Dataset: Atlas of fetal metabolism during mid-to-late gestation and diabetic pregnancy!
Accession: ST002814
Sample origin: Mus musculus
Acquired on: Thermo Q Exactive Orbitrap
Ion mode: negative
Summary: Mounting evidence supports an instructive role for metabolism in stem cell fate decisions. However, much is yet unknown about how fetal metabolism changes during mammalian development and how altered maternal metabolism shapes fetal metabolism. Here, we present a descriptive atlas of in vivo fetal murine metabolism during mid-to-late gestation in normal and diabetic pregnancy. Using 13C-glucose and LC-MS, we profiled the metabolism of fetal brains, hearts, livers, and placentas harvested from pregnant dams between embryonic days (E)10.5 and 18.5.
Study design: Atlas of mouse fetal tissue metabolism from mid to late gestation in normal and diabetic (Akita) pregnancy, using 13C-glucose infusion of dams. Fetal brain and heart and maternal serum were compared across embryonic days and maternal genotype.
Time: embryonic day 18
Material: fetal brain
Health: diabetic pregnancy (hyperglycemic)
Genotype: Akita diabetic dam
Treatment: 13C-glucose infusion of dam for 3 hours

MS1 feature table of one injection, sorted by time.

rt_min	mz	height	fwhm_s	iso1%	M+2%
2.52	208.0639	1.3e4	32	-	-
2.58	121.0393	2.1e5	29	-	-
2.58	130.9298	5.7e4	35	-	-
2.58	114.9348	3.2e4	52	-	-
2.58	166.0456	2.1e4	41	-	-
2.58	116.9330	1.8e4	39	-	-
2.58	418.1282	1.5e4	29	-	-
2.58	133.0856	1.4e4	19	-	-
2.58	444.1975	1.2e4	19	-	-
2.63	123.9007	5.5e4	42	-	-
2.63	105.9345	4.4e4	45	-	-
2.63	131.0335	2.8e4	118	-	-
2.63	132.9280	2.6e4	42	-	-
2.63	132.8664	2.3e4	42	-	-
2.63	699.0030	2.0e4	19	-	-
2.63	107.9327	1.9e4	52	-	-
2.63	160.9480	1.5e4	118	-	-
2.63	134.8636	1.3e4	29	-	-
2.68	151.0499	1.5e5	26	8	-
2.68	237.0906	1.1e5	61	-	-
2.68	377.1413	4.1e4	144	-	-
2.68	118.0576	3.2e4	45	-	-
2.68	166.0764	3.1e4	74	-	-
2.68	231.1342	2.8e4	61	-	-
2.68	185.0288	2.4e4	29	-	-
2.68	166.1115	2.2e4	29	-	-
2.68	125.8988	2.0e4	48	-	-
2.68	709.0153	1.5e4	35	-	-
2.68	388.1176	1.3e4	19	-	-
2.73	242.9821	1.1e5	39	-	-
2.73	182.9908	1.0e5	54	-	-
2.73	144.0111	1.0e5	39	-	-
2.73	210.0067	5.3e4	35	-	-
2.73	232.1182	4.1e4	51	-	-
2.73	272.0181	3.0e4	67	-	-
2.73	174.0219	2.9e4	42	-	-
2.79	194.0117	1.6e5	35	7	-
2.79	206.0457	1.4e5	109	-	-
2.79	250.0360	1.2e5	115	-	-
2.79	177.0410	2.6e4	45	-	-
2.79	204.9122	2.6e4	87	-	-
2.79	138.0546	2.1e4	45	-	-
2.79	140.9642	1.9e4	90	-	-
2.79	278.1137	1.9e4	55	-	-
2.79	174.9534	1.8e4	80	-	-
2.79	276.0541	1.8e4	45	-	-
2.79	182.9258	1.6e4	22	-	-
2.79	268.0706	1.5e4	83	-	-
2.79	74.9924	1.4e4	99	-	-
2.84	113.0342	1.4e5	29	-	-
2.84	100.0212	7.8e4	42	-	-
2.84	361.0451	5.9e4	51	-	-
2.84	188.9383	5.1e4	86	-	-
2.84	290.0286	3.7e4	90	-	-
2.84	137.0342	3.5e4	39	-	-
2.84	343.0625	3.1e4	83	-	-
2.84	199.0171	3.0e4	23	-	-
2.84	215.0463	2.7e4	128	-	-
2.84	355.0970	2.7e4	83	-	-
2.84	147.0649	2.7e4	42	-	-
2.84	156.9419	2.2e4	93	-	-
2.84	228.9310	1.9e4	80	-	-
2.84	410.0411	1.9e4	112	-	-
2.84	206.9489	1.9e4	58	-	-
2.84	421.1674	1.8e4	109	-	-
2.84	320.8945	1.7e4	84	-	-
2.90	177.0216	1.1e5	32	10	-
2.90	122.9661	8.1e4	106	-	-
2.90	140.9768	3.5e4	87	-	-
2.90	312.0105	2.7e4	70	-	-
2.90	211.0366	2.4e4	32	-	-
2.90	188.0014	2.1e4	16	-	-
2.90	235.9526	2.0e4	77	-	-
2.90	195.0426	1.6e4	35	-	-
2.90	194.9390	1.6e4	71	-	-
2.90	134.9717	1.6e4	96	-	-
2.90	145.0241	1.4e4	29	-	-
2.90	416.9472	1.4e4	19	-	-
2.95	192.0324	8.7e4	42	-	-
2.95	220.9352	4.0e4	99	-	-
2.95	154.9459	2.9e4	96	-	-
2.95	173.9564	2.7e4	87	-	-
2.95	158.0267	2.3e4	35	-	-
2.95	266.0100	2.1e4	83	-	-
2.95	138.9401	2.0e4	131	-	-
2.95	119.0700	1.9e4	23	-	-
2.95	297.9165	1.4e4	80	-	-
2.95	168.9983	1.4e4	20	-	-
2.95	404.1126	1.4e4	13	-	-
2.95	316.0441	1.4e4	45	-	-
2.95	255.0471	1.3e4	29	-	-
3.00	217.1184	1.1e5	45	-	-
3.00	281.0886	5.6e4	39	-	-
3.00	298.9127	4.9e4	112	21	-
3.00	290.0624	4.5e4	26	-	-
3.00	111.0072	2.5e4	35	-	-
3.00	152.0451	2.3e4	35	-	-
3.00	263.0434	2.2e4	26	-	-
3.00	166.0604	2.0e4	61	-	-
3.00	397.1719	2.0e4	16	-	-
3.00	335.9874	1.8e4	35	-	-
3.00	284.0882	1.7e4	42	-	-
3.00	390.0968	1.6e4	19	-	-
3.00	208.9337	1.5e4	74	-	-
3.00	713.3558	1.5e4	13	-	-
3.00	885.5474	1.4e4	16	-	-
3.00	210.0434	1.3e4	32	-	-
3.00	264.0905	1.2e4	61	-	-
3.06	227.0664	1.2e5	26	9	-
3.06	187.1075	4.3e4	68	-	-
3.06	158.0446	3.5e4	42	-	-
3.06	182.9460	2.6e4	93	-	-
3.06	445.0771	1.5e4	16	-	-
3.06	249.0486	1.3e4	19	-	-
3.11	133.9903	7.2e4	29	-	-
3.11	149.0455	4.7e4	35	-	-
3.11	255.0882	4.3e4	45	-	-
3.11	197.9622	4.1e4	26	-	-
3.11	222.0762	3.3e4	45	-	-
3.11	310.1151	2.5e4	39	-	-
3.11	390.9681	1.8e4	32	-	-
3.11	182.9424	1.4e4	55	-	-
3.11	199.9591	1.4e4	13	-	-
3.11	229.1438	1.2e4	67	-	-
3.17	704.3916	3.3e4	29	51	-
3.17	184.9516	2.5e4	93	-	-
3.17	103.0500	2.1e4	23	-	-
3.17	258.1454	2.0e4	45	-	-
3.17	203.0010	1.9e4	23	-	-
3.17	103.0273	1.8e4	16	-	-
3.17	94.9690	1.7e4	77	-	-
3.17	415.1533	1.5e4	13	-	-
3.17	103.0662	1.4e4	35	-	-
3.17	156.0111	1.3e4	39	-	-
3.17	460.1928	1.2e4	16	-	-
3.17	280.9024	1.2e4	58	-	-
3.22	446.1768	7.1e4	26	17	-
3.22	226.0475	1.9e4	29	-	-
3.22	77.0131	1.6e4	102	-	-
3.22	166.0803	1.4e4	16	-	-
3.27	252.0870	9.7e4	48	-	-
3.27	436.1132	4.6e4	32	-	-
3.27	218.0690	3.9e4	32	-	-
3.27	197.9567	2.5e4	166	-	-
3.27	126.0546	1.6e4	106	-	-
3.27	325.1066	1.4e4	26	-	-
3.27	171.0763	1.3e4	90	-	-
3.33	281.0984	1.8e5	39	10	-
3.33	163.0703	1.2e5	39	-	-
3.33	223.0749	5.4e4	39	-	-
3.33	184.9668	5.4e4	250	-	-
3.33	151.0112	4.0e4	26	-	-
3.33	381.1328	3.5e4	29	-	-
3.33	218.1117	3.4e4	42	-	-
3.33	379.1712	3.0e4	29	-	-
3.33	322.1068	2.4e4	26	-	-
3.33	215.1028	1.9e4	58	-	-
3.33	112.0156	1.8e4	26	-	-
3.33	314.1352	1.5e4	52	-	-
3.33	237.0543	1.4e4	26	-	-
3.33	218.1209	1.3e4	45	-	-
3.38	182.8973	1.0e5	64	-	-
3.38	110.9875	3.6e4	19	-	-
3.38	451.1721	3.5e4	42	-	-
3.38	309.1118	3.5e4	45	-	-
3.38	184.8932	3.4e4	114	-	-
3.38	194.9049	3.1e4	108	-	-
3.38	182.0451	2.9e4	35	-	-
3.38	162.0669	2.8e4	35	-	-
3.38	182.9792	2.5e4	83	-	-
3.38	255.0969	2.1e4	48	-	-
3.38	103.0114	1.9e4	42	-	-
3.38	111.0315	1.8e4	29	-	-
3.38	256.0768	1.6e4	29	-	-
3.38	218.0803	1.3e4	32	-	-
3.43	163.0169	7.2e4	29	-	-
3.43	218.0176	6.8e4	32	-	-
3.43	218.1858	5.3e4	35	-	-
3.43	218.1136	4.9e4	35	-	-
3.43	218.0939	4.4e4	42	-	-
3.43	254.0794	4.2e4	35	-	-
3.43	456.2341	4.1e4	32	-	-
3.43	266.0888	4.0e4	35	-	-
3.43	321.0798	3.0e4	45	-	-
3.43	445.1988	2.1e4	32	-	-
3.43	219.1000	2.1e4	42	-	-
3.43	470.0076	2.0e4	90	-	-
3.43	470.0442	2.0e4	19	-	-
3.43	305.9769	1.9e4	23	-	-
3.43	253.0913	1.6e4	32	-	-
3.43	708.6805	1.4e4	32	-	-
3.43	422.0354	1.4e4	29	-	-
3.43	195.0322	1.4e4	22	-	-
3.43	334.0259	1.3e4	16	-	-
3.43	358.8797	1.3e4	58	-	-
3.49	240.0845	2.3e5	42	10	-
3.49	212.0013	1.5e5	19	-	-
3.49	400.0532	1.0e5	39	17	-
3.49	429.1899	9.2e4	42	19	-
3.49	262.0666	5.7e4	39	-	-
3.49	146.0808	4.1e4	45	-	-
3.49	259.0136	3.1e4	39	-	-
3.49	459.1949	2.9e4	29	-	-
3.49	256.0586	2.9e4	38	-	-
3.49	399.0570	2.5e4	35	-	-
3.49	215.0666	2.2e4	45	-	-
3.49	249.0620	2.1e4	22	-	-
3.49	236.0039	1.9e4	74	-	-
3.49	485.1990	1.7e4	19	-	-
3.49	392.1187	1.4e4	26	-	-
3.49	346.0487	1.4e4	23	-	-
3.49	179.0338	1.4e4	29	-	-
3.49	136.0061	1.3e4	19	-	-
3.54	322.0762	1.1e5	42	-	-
3.54	73.0281	9.3e4	48	-	-
3.54	198.9532	9.0e4	178	-	-
3.54	218.1888	6.9e4	19	-	-
3.54	276.9309	6.2e4	106	-	-
3.54	188.0553	6.1e4	38	-	-
3.54	256.0932	5.5e4	32	-	-
3.54	137.9391	3.2e4	302	-	-
3.54	478.0307	1.4e4	19	-	-
3.54	259.9202	1.3e4	68	-	-
3.59	115.0022	7.9e4	109	-	-
3.59	258.9203	7.1e4	165	-	-
3.59	88.0390	6.6e4	51	-	-
3.59	144.0288	6.4e4	42	-	-
3.59	180.0403	5.6e4	38	-	-
3.59	165.0546	3.8e4	35	-	-
3.59	218.0147	3.7e4	29	-	-
3.59	221.0292	2.2e4	38	-	-
3.59	244.1293	1.4e4	42	-	-
3.59	244.0990	1.3e4	38	-	-
3.65	183.0277	1.1e5	29	-	-
3.65	180.0324	9.5e4	51	-	-
3.65	409.1819	5.1e4	32	24	-
3.65	218.1378	4.5e4	61	-	-
3.65	184.9526	2.6e4	106	-	-
3.70	164.0010	1.5e5	32	-	-
3.70	408.1137	8.1e4	26	-	-
3.70	243.1342	3.6e4	77	-	-
3.70	243.0801	3.1e4	45	-	-
3.70	120.9950	2.8e4	29	-	-
3.70	112.0389	1.9e4	115	-	-
3.70	430.0952	1.7e4	13	-	-
3.70	344.1452	1.7e4	51	-	-
3.75	379.0144	1.8e5	22	12	-
3.75	165.9587	6.9e4	25	-	-
3.75	167.0160	4.9e4	13	-	-
3.75	210.9851	4.2e4	32	-	-
3.75	370.9541	3.6e4	29	-	-
3.75	218.0661	3.2e4	38	-	-
3.75	301.0717	2.9e4	22	-	-
3.75	165.9970	2.7e4	160	-	-
3.75	202.0712	2.5e4	70	-	-
3.75	443.9558	2.4e4	25	-	-
3.75	489.1009	2.0e4	19	-	-
3.75	166.0054	2.0e4	22	-	-
3.75	110.9743	1.9e4	22	-	-
3.75	275.9345	1.7e4	90	-	-
3.75	167.0138	1.7e4	26	-	-
3.75	422.0730	1.6e4	13	-	-
3.75	215.1279	1.3e4	35	-	-
3.81	187.9987	1.1e5	38	-	-
3.81	377.1048	9.2e4	38	-	-
3.81	165.9610	7.4e4	38	-	-
3.81	166.0239	7.0e4	25	-	-
3.81	355.0243	4.1e4	16	-	-
3.81	165.9959	3.8e4	45	-	-
3.81	111.0064	3.8e4	64	-	-
3.81	165.9873	2.9e4	22	-	-
3.81	227.9913	2.7e4	25	-	-
3.81	407.1095	2.6e4	19	-	-
3.81	371.0347	1.9e4	26	-	-
3.81	249.9995	1.9e4	13	-	-
3.81	461.9662	1.8e4	19	-	-
3.81	184.9684	1.8e4	77	-	-
3.81	383.1120	1.7e4	22	-	-
3.81	378.0100	1.7e4	19	-	-
3.81	306.0258	1.7e4	22	-	-
3.81	212.0532	1.6e4	32	-	-
3.81	244.1181	1.4e4	55	-	-
3.81	380.0818	1.4e4	19	-	-
3.81	94.9823	1.4e4	71	-	-
3.86	339.9821	2.2e5	32	11	11
3.86	79.9555	9.9e4	32	-	-
3.86	190.0168	6.1e4	35	-	-
3.86	417.9595	4.1e4	29	-	-
3.86	357.0965	3.7e4	22	-	-
3.86	133.0491	3.7e4	41	-	-
3.86	340.0331	3.5e4	32	-	-
3.86	251.0779	3.5e4	44	-	-
3.86	144.0652	3.4e4	57	-	-
3.86	100.0026	2.7e4	29	-	-
3.86	327.0841	2.5e4	44	-	-
3.86	94.9916	1.8e4	32	-	-
3.86	170.0193	1.8e4	29	-	-
3.91	166.0095	7.4e4	32	-	-
3.91	166.0108	6.9e4	22	-	-
3.91	164.0567	6.4e4	41	-	-
3.91	105.0453	5.4e4	38	-	-
3.91	204.0324	5.3e4	41	-	-
3.91	167.0161	5.2e4	28	-	-
3.91	142.0496	3.9e4	96	-	-
3.91	301.1398	2.9e4	44	-	-
3.91	166.0458	2.7e4	93	-	-
3.91	137.0262	1.9e4	118	-	-
3.91	94.9551	1.9e4	32	-	-
3.91	106.9793	1.6e4	19	-	-
3.91	139.0499	1.6e4	16	-	-
3.97	193.0810	1.6e5	48	-	-
3.97	216.0867	1.2e5	48	-	-
3.97	166.0402	8.6e4	25	-	-
3.97	400.1601	2.8e4	16	-	-
3.97	364.0362	2.0e4	42	-	-
3.97	169.0607	1.6e4	29	-	-
4.02	462.1719	1.2e5	25	-	-
4.02	165.9928	9.0e4	29	-	-
4.02	183.0415	8.0e4	41	-	-
4.02	166.0249	5.9e4	16	-	-
4.02	351.1315	4.5e4	19	-	-
4.02	163.0388	4.1e4	32	-	-
4.02	165.0677	3.6e4	22	-	-
4.02	392.1374	2.8e4	25	-	-
4.02	199.0369	1.6e4	25	-	-
4.07	178.0167	1.5e5	38	-	-
4.07	92.0221	1.5e5	22	-	-
4.07	296.0992	1.4e5	44	17	16
4.07	147.0438	1.2e5	25	-	-
4.07	92.0415	1.1e5	13	-	-
4.07	434.1404	1.1e5	25	20	-
4.07	182.9351	1.1e5	44	-	-
4.07	338.0361	9.5e4	38	-	-
4.07	164.0469	9.0e4	19	-	-
4.07	326.1237	6.8e4	48	24	-
4.07	166.0386	6.5e4	38	-	-
4.07	164.0634	5.7e4	19	-	-
4.07	400.0907	4.9e4	57	-	-
4.07	440.0968	4.2e4	28	-	-
4.07	425.0121	4.1e4	38	-	-
4.07	164.0647	4.0e4	13	-	-
4.07	74.0232	3.7e4	25	-	-
4.07	184.9320	3.4e4	70	-	-
4.07	248.0532	3.0e4	25	-	-
4.07	203.0315	2.6e4	25	-	-
4.07	203.1027	2.6e4	35	-	-
4.07	185.0123	2.4e4	45	-	-
4.07	394.0914	2.4e4	44	-	-
4.07	286.0673	2.3e4	35	-	-
4.07	110.0233	2.2e4	128	-	-
4.07	72.9917	2.1e4	25	-	-
4.07	362.9685	2.1e4	32	-	-
4.07	222.0613	1.9e4	22	-	-
4.12	265.0436	1.4e5	31	-	-
4.12	292.1396	1.0e5	41	-	-
4.12	454.1489	8.7e4	31	-	-
4.12	135.0438	6.4e4	41	-	-
4.12	412.1025	5.3e4	25	-	-
4.12	305.0360	5.0e4	13	-	-
4.12	279.0673	3.9e4	19	-	-
4.12	250.0747	3.8e4	41	-	-
4.12	487.1299	3.4e4	22	-	-
4.12	327.0228	3.3e4	16	-	-
4.12	148.0602	2.9e4	25	-	-
4.12	476.1308	2.6e4	22	-	-
4.12	257.9239	2.1e4	162	-	-
4.12	288.0458	1.9e4	19	-	-
4.12	72.9683	1.6e4	32	-	-
4.18	92.0242	2.3e5	29	-	-
4.18	425.1192	1.6e5	31	25	23
4.18	350.1084	1.1e5	38	18	-
4.18	182.8980	8.6e4	48	-	-
4.18	341.0787	8.4e4	28	-	-
4.18	79.9555	8.3e4	25	-	-
4.18	410.1561	4.7e4	19	-	-
4.18	411.1079	4.4e4	44	-	-
4.18	298.1594	4.1e4	41	-	-
4.18	327.0437	3.2e4	31	-	-
4.18	437.1505	2.9e4	22	-	-
4.18	96.0077	2.7e4	290	-	-
4.18	166.9561	2.7e4	47	-	-
4.18	267.0592	2.5e4	22	-	-
4.18	220.1460	2.3e4	125	-	-
4.18	424.1017	2.2e4	22	-	-
4.23	87.0074	2.0e5	32	-	-
4.23	90.0355	1.9e5	19	-	-
4.23	193.0609	1.6e5	28	-	-
4.23	404.1300	1.6e5	28	19	-
4.23	115.0191	9.7e4	35	-	-
4.23	182.9554	8.4e4	153	-	-
4.23	111.0309	3.4e4	35	-	-
4.23	150.0216	3.1e4	35	-	-
4.23	166.0289	2.8e4	98	-	-
4.23	253.0855	2.8e4	234	-	-
4.23	114.0229	2.8e4	16	-	-
4.23	258.0783	2.7e4	22	-	-
4.23	415.0653	2.6e4	22	-	-
4.23	244.1183	2.3e4	78	-	-
4.23	210.0796	2.1e4	246	-	-
4.23	181.0221	1.7e4	22	-	-
